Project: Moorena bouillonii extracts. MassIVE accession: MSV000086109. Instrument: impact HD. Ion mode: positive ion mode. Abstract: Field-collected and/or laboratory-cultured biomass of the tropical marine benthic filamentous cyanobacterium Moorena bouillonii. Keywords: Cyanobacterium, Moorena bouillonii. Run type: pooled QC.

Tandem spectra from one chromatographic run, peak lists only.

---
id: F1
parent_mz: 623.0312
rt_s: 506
productMz: [282.2096,283.2152,283.2508,287.9326,289.9299,331.9442,351.9529,353.9443,393.9664,394.3400,395.3438,413.9736,415.9662,455.9820,475.9912,477.9854,478.9789,540.0030,541.0028,558.0159,620.5401,623.0305]
I: [22.7,7.5,5.2,4.6,6.2,6.4,6.8,5.5,24.0,56.9,20.1,12.4,12.3,14.0,18.6,39.4,4.6,83.7,9.9,24.7,9.0,100.0]

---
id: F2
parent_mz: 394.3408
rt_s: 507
productMz: [90.9473,134.0715,135.0737,163.0502,221.0963,223.0799,322.2447,323.2501,335.1771,355.2386,392.3246,394.3399]
I: [0.7,14.3,1.3,0.7,0.7,0.6,2.1,2.9,0.7,0.7,0.6,100.0]

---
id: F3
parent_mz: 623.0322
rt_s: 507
productMz: [125.9661,282.2090,283.2131,283.2496,289.9308,331.9432,351.9497,393.9629,394.3389,395.3446,396.2823,413.9734,415.9682,455.9850,457.9829,475.9896,477.9851,540.0029,541.0056,558.0160,620.5369,623.0323]
I: [5.0,32.4,12.6,6.8,5.6,8.4,7.2,16.0,88.3,37.1,5.8,11.4,13.0,24.0,6.1,15.6,36.1,100.0,11.3,26.8,12.0,92.3]

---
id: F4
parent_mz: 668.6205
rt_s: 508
productMz: [96.0492,191.0520,197.0580,199.9798,283.2519,284.2550,285.2580,295.1395,311.2844,312.2881,313.2877,380.2554,394.3412,432.3203,443.3467,650.5518,651.5584,652.5527,666.4889,666.5595,666.6041,668.6216]
I: [2.1,2.1,2.1,5.7,98.3,15.3,2.2,2.5,100.0,17.7,2.6,3.4,6.1,2.1,2.0,13.4,6.9,2.1,3.0,2.2,2.9,30.4]

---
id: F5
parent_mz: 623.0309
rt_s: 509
productMz: [255.2149,282.2100,283.2118,283.2549,331.9451,351.9531,393.9646,394.3401,395.3447,396.2843,413.9723,415.9670,455.9825,457.9760,475.9893,477.9862,508.4161,540.0037,541.0038,558.0140,620.5447,623.0336]
I: [6.5,41.3,9.5,8.0,11.0,6.0,16.4,95.8,33.1,8.9,11.3,11.7,11.1,5.4,17.7,31.0,5.4,100.0,9.5,33.3,14.8,95.9]

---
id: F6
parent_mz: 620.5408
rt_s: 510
productMz: [282.2090,283.2126,289.9312,331.9450,333.9381,353.9479,393.9626,394.3402,395.3452,396.2834,413.9726,415.9676,455.9858,457.9773,475.9889,477.9863,478.9738,508.4182,540.0043,541.0035,558.0157,620.5350]
I: [29.1,5.6,4.7,4.0,4.0,3.6,11.6,100.0,22.3,6.6,9.8,9.9,9.5,5.2,18.4,23.5,4.6,3.7,64.0,10.4,20.1,11.4]

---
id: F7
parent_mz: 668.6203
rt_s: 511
productMz: [158.9415,173.0377,191.0546,195.0827,199.9804,209.0617,209.9805,282.2089,283.2508,284.2540,309.2651,311.2833,312.2863,380.2518,394.3444,395.3419,650.5504,651.5508,665.5369,666.5553,666.6003,668.6171]
I: [2.6,2.7,2.5,2.7,4.3,3.9,3.0,3.0,100.0,17.1,3.4,94.2,21.9,2.4,7.2,3.5,8.8,4.7,2.9,3.5,3.4,33.5]

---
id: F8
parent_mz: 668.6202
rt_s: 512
productMz: [86.0665,123.0168,140.0270,193.0599,197.0608,199.9795,215.0126,223.0746,251.1149,255.1057,267.1056,283.2504,284.2536,309.2684,311.2835,312.2879,394.3406,559.4647,650.5577,651.5488,666.5146,668.6185]
I: [2.6,4.0,3.8,2.7,3.3,7.8,2.3,3.0,2.8,2.2,2.6,100.0,15.2,2.9,97.5,22.5,6.1,2.3,8.3,6.1,3.3,38.1]

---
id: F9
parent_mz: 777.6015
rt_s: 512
productMz: [237.0938,355.0518,721.5395,722.5451,723.5455,724.5537,774.7245,775.5869,777.5969]
I: [2.3,2.2,100.0,48.9,12.7,2.0,2.1,2.7,7.3]

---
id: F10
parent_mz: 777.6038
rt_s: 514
productMz: [400.2785,721.5396,722.5408,723.5499,777.6031]
I: [2.9,100.0,50.7,10.3,5.3]

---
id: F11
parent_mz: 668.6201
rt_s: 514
productMz: [123.0149,173.0402,197.9838,199.9787,209.0623,221.1014,223.0777,261.2065,283.2515,284.2552,309.2713,311.2850,312.2888,313.2924,394.3388,650.5493,651.5465,665.3542,665.4349,666.4991,666.5911,668.6172]
I: [3.2,3.1,2.5,5.5,2.6,3.2,2.4,3.6,93.2,18.0,3.7,100.0,20.9,3.0,5.8,12.2,4.4,2.4,2.7,2.5,3.4,30.9]

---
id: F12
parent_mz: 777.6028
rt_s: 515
productMz: [237.0929,355.0658,400.2810,721.5392,722.5434,723.5479,774.7145,774.7957,777.5986]
I: [2.2,2.3,5.7,100.0,42.9,16.2,2.3,2.0,7.8]

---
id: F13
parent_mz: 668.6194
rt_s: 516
productMz: [123.0162,140.0260,165.0703,191.0540,199.9811,209.9833,223.0781,283.2507,284.2532,285.2571,295.1399,311.2832,312.2877,313.2983,329.1479,394.3387,650.5530,651.5554,665.4615,665.5458,666.4861,668.6177]
I: [4.5,2.5,3.1,4.1,4.6,2.7,4.7,98.4,21.0,2.8,2.8,100.0,22.7,2.7,2.5,11.1,9.9,3.7,2.4,2.8,2.5,32.3]

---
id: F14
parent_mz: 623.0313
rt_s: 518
productMz: [282.2096,283.2493,289.9279,311.9361,329.9480,331.9448,351.9524,373.9557,393.9644,394.3398,395.3395,413.9707,415.9662,455.9790,457.9792,475.9886,477.9853,478.9848,540.0030,541.0049,558.0146,623.0312]
I: [10.0,7.9,6.2,6.6,5.0,15.7,7.4,8.5,20.9,32.6,9.5,17.8,12.6,17.8,8.1,18.4,36.8,8.8,100.0,12.2,27.3,99.6]

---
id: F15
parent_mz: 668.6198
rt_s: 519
productMz: [123.0163,140.0267,179.0491,237.0977,251.1108,271.0737,282.2083,283.2513,284.2557,285.2574,295.1401,311.2840,312.2873,323.1363,394.3424,395.3403,437.2082,650.5522,651.5516,666.4985,666.5519,668.6155]
I: [5.5,8.2,2.6,4.4,2.5,2.4,2.3,89.8,16.1,3.2,2.9,100.0,17.3,3.8,16.2,3.7,2.2,7.4,3.0,3.0,3.2,29.0]

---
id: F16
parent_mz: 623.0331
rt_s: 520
productMz: [282.2118,283.2564,289.9319,291.9250,331.9427,351.9548,353.9433,391.9657,393.9635,394.3410,395.3455,413.9746,415.9669,455.9840,475.9888,477.9821,478.9894,540.0047,541.0085,558.0155,620.5416,623.0333]
I: [4.9,4.6,8.5,4.1,9.0,4.5,4.9,4.6,21.9,18.4,8.9,8.0,17.8,19.9,11.0,32.6,4.9,85.1,7.6,32.2,5.3,100.0]

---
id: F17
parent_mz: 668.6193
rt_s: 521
productMz: [137.0318,140.0295,181.0638,203.9926,223.0777,226.9398,279.1036,282.2128,283.2511,284.2527,309.2716,311.2841,312.2871,313.2907,394.3402,395.3446,400.2777,612.5455,650.5474,651.5629,666.5567,668.6184]
I: [3.4,3.5,3.1,6.1,3.6,3.7,2.8,3.1,81.5,17.8,3.9,100.0,21.9,3.5,15.5,3.7,2.9,2.6,4.9,3.1,3.7,27.6]

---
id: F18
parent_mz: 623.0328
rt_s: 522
productMz: [123.0146,282.2100,283.2515,289.9301,290.9166,331.9443,333.9432,351.9539,393.9635,394.3432,395.9603,413.9711,415.9667,455.9838,475.9875,477.9867,478.9796,540.0031,541.0074,558.0153,559.0142,623.0325]
I: [3.7,3.7,9.5,5.4,4.6,11.6,4.8,6.7,15.2,11.8,3.8,9.4,12.6,14.4,15.3,30.8,4.9,87.0,11.7,22.3,3.8,100.0]

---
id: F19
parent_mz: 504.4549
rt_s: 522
productMz: [195.0882,224.1275,255.1029,306.2099,308.2276,309.2295,322.2408,323.2500,333.1564,334.2488,336.2593,337.2654,376.2955,392.3242,434.3763,445.3611,446.3735,447.3664,448.3946,501.3333,502.4356,504.4537]
I: [1.4,3.1,1.4,2.4,11.1,8.0,5.1,1.5,1.5,1.5,16.5,5.0,3.9,2.7,2.4,2.0,3.3,1.5,3.8,3.6,2.4,100.0]

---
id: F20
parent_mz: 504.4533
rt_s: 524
productMz: [123.0155,179.0532,209.0581,223.0789,224.1271,235.1162,306.2096,307.2147,308.2266,309.2299,322.2437,334.2409,336.2591,337.2615,376.2972,392.3272,393.3306,437.1875,446.3794,448.3891,502.4347,504.4541]
I: [2.8,1.7,1.6,1.7,8.3,2.0,3.2,2.0,16.4,7.1,4.7,1.9,14.7,5.9,5.9,4.0,2.7,2.3,1.9,2.0,2.3,100.0]

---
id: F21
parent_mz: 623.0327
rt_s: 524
productMz: [123.0166,282.2101,283.2502,289.9290,290.9181,331.9446,351.9511,353.9484,393.9621,394.3411,395.9618,413.9683,415.9672,455.9818,457.9807,475.9876,477.9827,540.0049,541.0096,558.0145,620.5291,623.0316]
I: [5.7,4.7,8.3,7.5,5.0,7.5,6.0,5.5,21.8,6.1,4.4,10.0,15.4,16.1,4.7,17.1,29.7,83.5,11.3,23.5,4.7,100.0]

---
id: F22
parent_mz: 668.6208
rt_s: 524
productMz: [140.0265,226.9368,282.2085,283.2504,284.2543,285.2567,295.1383,309.1593,309.2673,311.2840,312.2861,394.3383,396.1736,398.2607,650.5488,651.5685,665.5659,666.5638,666.6047,668.6221]
I: [7.6,2.1,2.5,100.0,15.3,4.2,2.2,2.6,2.4,91.2,20.4,13.1,2.1,3.0,6.0,2.9,3.2,3.0,3.0,39.6]

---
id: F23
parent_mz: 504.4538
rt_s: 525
productMz: [123.0166,193.0629,197.0621,224.1272,306.2123,307.2187,308.2276,309.2310,322.2429,323.2490,335.1751,336.2584,337.2648,376.2901,392.3216,437.1864,447.1978,448.3888,501.3624,502.3496,502.4370,504.4536]
I: [3.2,2.4,2.8,5.1,3.1,2.6,12.5,2.8,5.6,2.5,1.9,14.3,7.1,4.7,2.9,3.3,1.9,4.6,3.0,2.0,3.6,100.0]

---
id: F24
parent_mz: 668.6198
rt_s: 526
productMz: [96.0501,123.0158,140.0285,191.0518,203.9943,209.0597,251.0704,282.2090,283.2503,284.2564,295.0996,295.1418,309.2654,311.2844,312.2892,367.1571,394.3410,400.2739,650.5472,651.5468,666.5839,668.6171]
I: [2.4,3.6,3.6,3.8,2.6,2.3,2.4,2.7,100.0,23.6,2.2,2.4,2.8,98.5,21.5,2.3,18.6,2.9,4.6,3.0,2.9,35.9]

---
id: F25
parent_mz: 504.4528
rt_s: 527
productMz: [114.0998,137.0315,181.0623,193.0673,223.0798,224.1292,294.2064,306.2091,308.2270,309.2336,322.2436,334.2463,336.2570,337.2670,376.2947,392.3259,446.3715,447.3704,448.3928,501.3892,502.4402,504.4552]
I: [1.5,2.1,1.7,1.7,1.6,3.2,2.1,2.4,12.3,4.3,4.9,2.2,16.7,3.0,3.4,5.8,1.5,2.2,1.6,2.2,4.8,100.0]

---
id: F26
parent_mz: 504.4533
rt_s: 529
productMz: [123.0159,181.0604,224.1263,295.2163,306.2057,308.2237,309.2296,322.2415,334.2446,336.2587,337.2643,376.2878,377.2935,392.3283,393.3297,432.3536,437.1863,447.3694,501.3362,501.3769,502.3526,504.4528]
I: [3.7,2.3,2.3,2.0,2.2,15.2,3.4,4.2,3.4,13.1,3.6,3.8,2.1,3.1,2.2,2.7,4.7,2.4,2.2,3.1,2.1,100.0]

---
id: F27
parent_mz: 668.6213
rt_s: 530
productMz: [137.0306,173.0405,197.0618,237.0898,241.1054,259.1164,282.2101,283.2518,284.2539,285.2598,309.2714,311.2836,312.2896,313.2903,394.3410,398.2643,400.2817,594.4875,650.5544,651.5546,666.5634,668.6194]
I: [2.6,3.9,2.7,2.8,2.5,4.4,2.7,100.0,24.9,2.8,5.8,94.8,18.7,3.4,16.1,2.5,3.1,3.3,10.7,3.8,4.7,37.1]

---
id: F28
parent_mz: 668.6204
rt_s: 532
productMz: [123.0167,173.0420,181.0619,191.0519,199.0891,283.2515,284.2526,295.1392,311.2845,312.2875,380.2528,394.3373,395.3419,650.5499,651.5579,666.5640,668.6236]
I: [4.3,2.2,2.7,5.9,2.1,89.4,12.5,2.9,100.0,20.9,3.7,9.4,2.5,12.9,6.1,2.2,27.7]

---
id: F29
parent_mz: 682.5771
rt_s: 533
productMz: [96.0500,131.0243,173.0387,191.0509,229.1067,283.2499,297.2730,311.2845,338.2499,380.2524,381.2538,398.2596,443.3440,495.2579,499.4166,551.3284,594.4863,650.5512,651.5567,652.5592,680.5872,682.5770]
I: [4.1,5.7,18.3,18.8,4.8,4.1,5.1,13.3,4.6,12.7,4.8,4.9,10.0,8.5,4.8,4.6,11.1,100.0,44.0,16.7,5.1,40.3]

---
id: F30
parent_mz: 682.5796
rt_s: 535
productMz: [96.0506,97.0548,123.0158,131.0228,173.0379,174.0435,191.0499,229.1064,247.1215,267.1102,283.2486,297.2690,311.2856,380.2508,398.2634,443.3502,444.3474,594.4916,650.5513,651.5543,652.5590,682.5760]
I: [9.9,4.4,4.8,4.2,12.8,4.8,18.5,6.1,4.1,4.0,7.3,10.7,12.0,10.5,4.7,7.6,4.1,4.3,100.0,59.1,10.9,39.9]

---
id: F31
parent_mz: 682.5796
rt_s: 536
productMz: [131.0251,173.0403,191.0509,235.1154,251.1098,283.2499,297.2666,311.2846,338.2405,380.2517,381.2520,398.2608,443.3463,444.3479,551.3335,594.4953,595.4827,650.5517,651.5538,652.5552,680.5696,682.5736]
I: [6.3,24.1,28.8,5.2,4.7,6.6,6.3,15.9,5.1,11.3,5.9,5.0,5.4,5.0,6.5,5.8,4.7,100.0,69.6,13.8,4.7,40.5]

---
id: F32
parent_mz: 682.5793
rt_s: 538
productMz: [96.0517,131.0238,173.0405,181.0642,191.0518,229.1078,283.2556,297.2641,310.2043,311.2836,338.2367,380.2545,381.2498,396.3816,443.3486,499.4074,594.4832,650.5516,651.5572,652.5529,653.5453,682.5836]
I: [7.4,6.2,11.6,3.8,22.0,6.5,5.7,4.6,3.1,14.7,3.3,16.4,5.4,3.0,3.7,5.2,5.0,100.0,52.2,6.5,2.8,35.0]

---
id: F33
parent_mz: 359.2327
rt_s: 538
productMz: [197.0576,291.1328,357.1895,359.2305]
I: [5.6,5.5,5.6,100.0]

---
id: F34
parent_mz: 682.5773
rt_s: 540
productMz: [96.0513,123.0153,131.0247,173.0410,174.0428,181.0622,191.0506,229.1062,297.2649,311.2888,338.2427,380.2515,381.2549,443.3480,495.2630,499.4076,594.4991,595.4916,650.5514,651.5576,652.5579,682.5832]
I: [8.0,8.4,5.8,10.8,5.0,3.3,23.5,6.1,3.4,14.0,3.9,10.0,4.7,6.2,4.2,5.0,3.9,3.6,100.0,48.4,9.5,23.0]

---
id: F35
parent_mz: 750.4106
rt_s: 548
productMz: [693.3425,709.3831,710.3848,711.3817,712.3799,713.3889,747.5369,748.5469]
I: [2.8,100.0,58.2,56.2,21.9,5.1,6.4,3.9]

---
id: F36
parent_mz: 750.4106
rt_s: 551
productMz: [693.3530,709.3810,710.3857,711.3814,712.3854,713.3887,747.5518,748.5366]
I: [3.4,100.0,49.6,56.1,19.1,3.1,2.2,2.9]

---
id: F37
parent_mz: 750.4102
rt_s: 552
productMz: [709.3819,710.3864,711.3838,712.3860,713.3892]
I: [100.0,41.8,50.3,19.2,2.7]

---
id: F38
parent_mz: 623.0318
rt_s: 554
productMz: [269.9233,287.9330,289.9304,291.9291,329.9456,331.9435,351.9515,353.9470,373.9569,393.9653,411.9807,413.9720,415.9678,455.9812,457.9838,475.9905,477.9850,540.0037,541.0061,558.0138,602.0209,623.0309]
I: [5.1,4.3,8.6,4.4,4.6,12.8,8.2,6.7,4.4,19.7,4.6,12.1,16.2,18.6,6.6,24.0,34.8,100.0,10.4,32.4,5.0,98.4]

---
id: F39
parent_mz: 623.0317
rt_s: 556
productMz: [125.9654,245.9237,269.9233,289.9311,290.9153,329.9471,331.9451,333.9411,351.9520,373.9562,393.9641,413.9727,415.9677,455.9830,457.9781,475.9903,477.9862,478.9821,540.0038,541.0063,558.0141,623.0310]
I: [5.1,4.2,5.1,6.5,5.0,4.1,14.0,4.1,7.4,5.0,24.4,13.1,14.1,19.8,4.9,21.3,42.0,5.3,100.0,10.8,29.9,91.9]

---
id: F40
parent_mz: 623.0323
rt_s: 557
productMz: [269.9239,289.9330,290.9174,311.9364,331.9439,351.9528,353.9484,373.9551,391.9692,393.9649,395.9611,413.9691,415.9667,455.9828,457.9796,475.9902,477.9849,540.0046,541.0066,558.0161,559.0211,623.0324]
I: [5.0,6.9,5.4,3.8,13.2,8.2,6.2,6.6,3.9,22.5,4.6,12.3,15.3,21.0,5.4,21.8,37.2,100.0,13.7,36.4,4.1,95.8]

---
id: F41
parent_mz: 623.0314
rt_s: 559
productMz: [269.9232,287.9339,289.9322,290.9165,291.9280,311.9368,331.9445,333.9395,351.9523,353.9469,393.9647,395.9630,413.9711,415.9662,455.9828,457.9812,475.9907,477.9861,540.0039,541.0076,558.0158,623.0312]
I: [3.8,3.8,7.3,4.0,4.6,3.6,11.2,4.1,8.9,5.1,22.7,3.7,11.9,14.1,18.5,6.3,23.4,41.0,92.9,10.7,28.7,100.0]

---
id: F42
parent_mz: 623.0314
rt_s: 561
productMz: [269.9234,287.9353,289.9299,291.9266,331.9435,333.9393,351.9518,353.9471,373.9576,393.9635,413.9707,415.9662,455.9837,457.9804,475.9889,477.9856,478.9807,540.0042,541.0047,558.0151,559.0187,623.0317]
I: [3.9,5.2,6.6,4.0,12.9,4.0,8.0,4.1,4.3,21.7,14.4,11.2,19.9,6.8,20.6,36.2,4.2,92.1,10.0,31.4,4.1,100.0]

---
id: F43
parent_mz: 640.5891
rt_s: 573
productMz: [158.9448,184.8679,200.9317,216.9091,255.2177,256.2225,283.2507,284.2534,285.2537,311.2848,312.2878,640.5867]
I: [5.2,3.2,4.9,3.8,25.6,4.1,100.0,19.3,3.2,32.9,11.8,24.6]

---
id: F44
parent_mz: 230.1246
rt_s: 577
productMz: [107.0312,116.9454,118.9432,124.0603,125.0637,148.0640,149.0622,150.9350,172.0682,173.0652,189.0951,212.0488,230.1236]
I: [12.2,5.7,10.6,41.6,6.6,22.2,21.9,13.0,6.4,6.6,7.7,5.5,100.0]

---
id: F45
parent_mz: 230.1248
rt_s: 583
productMz: [96.9092,100.9287,107.0318,118.9407,120.9393,124.0606,134.9370,148.0613,149.0623,150.9342,172.0679,189.0954,230.1236]
I: [6.5,6.4,20.9,29.4,5.5,63.5,10.7,19.3,7.5,18.2,6.5,12.8,100.0]

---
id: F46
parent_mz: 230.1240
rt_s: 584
productMz: [66.0025,107.0328,116.9248,117.9295,118.9394,120.9394,124.0608,125.0638,128.9363,134.9397,148.0638,149.0599,172.0690,189.0955,230.1234]
I: [5.6,20.9,7.0,7.0,14.6,5.0,63.2,5.4,9.8,6.1,19.9,20.9,7.1,7.0,100.0]

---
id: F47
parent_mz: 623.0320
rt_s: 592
productMz: [269.9245,287.9358,289.9319,290.9170,291.9264,331.9445,351.9516,353.9471,373.9564,393.9639,395.9605,413.9712,415.9663,455.9826,457.9799,475.9899,477.9851,540.0043,541.0070,558.0153,623.0320]
I: [4.0,4.1,6.0,4.0,3.9,11.2,8.5,4.1,4.2,19.5,4.5,12.0,13.3,18.1,5.6,20.9,34.1,88.1,10.1,27.8,100.0]

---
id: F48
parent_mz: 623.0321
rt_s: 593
productMz: [269.9240,289.9310,290.9158,291.9273,331.9452,351.9518,353.9485,373.9566,393.9645,395.9602,413.9714,415.9664,455.9836,457.9793,475.9899,477.9861,478.9838,540.0046,541.0076,558.0157,623.0323]
I: [4.4,6.6,4.6,3.7,12.6,8.8,4.8,4.2,20.7,4.0,13.3,12.2,17.1,6.0,19.7,36.8,4.6,90.4,10.6,32.4,100.0]

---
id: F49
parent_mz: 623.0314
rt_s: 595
productMz: [269.9254,287.9351,289.9324,290.9153,291.9266,329.9510,331.9441,333.9398,351.9517,353.9476,373.9567,393.9641,413.9708,415.9664,455.9823,457.9803,475.9898,477.9849,540.0040,541.0062,558.0150,623.0317]
I: [5.6,4.3,6.9,4.3,4.0,4.1,12.1,4.2,8.5,4.3,4.3,22.0,15.8,13.4,18.1,6.1,21.7,35.8,100.0,9.8,29.3,97.4]

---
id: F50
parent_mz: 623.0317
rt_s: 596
productMz: [125.9661,287.9363,289.9312,311.9379,329.9482,331.9446,351.9514,353.9476,373.9578,393.9648,395.9593,413.9715,415.9666,455.9837,457.9788,475.9893,477.9855,478.9854,540.0042,541.0068,558.0151,623.0315]
I: [4.5,3.9,5.9,3.7,4.1,12.0,8.7,4.0,4.2,21.9,4.5,14.9,12.4,19.4,5.3,20.3,34.8,3.9,92.8,10.4,29.0,100.0]

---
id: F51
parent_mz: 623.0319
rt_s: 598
productMz: [269.9246,287.9361,289.9317,291.9268,329.9495,331.9445,333.9395,351.9518,353.9478,373.9570,393.9634,413.9715,415.9668,455.9844,457.9777,475.9899,477.9857,540.0043,541.0057,558.0157,559.0178,623.0319]
I: [3.8,3.7,6.8,4.0,3.9,11.5,3.6,7.7,4.8,4.7,21.4,13.4,13.4,18.5,6.9,20.1,37.6,92.8,11.1,29.8,3.6,100.0]
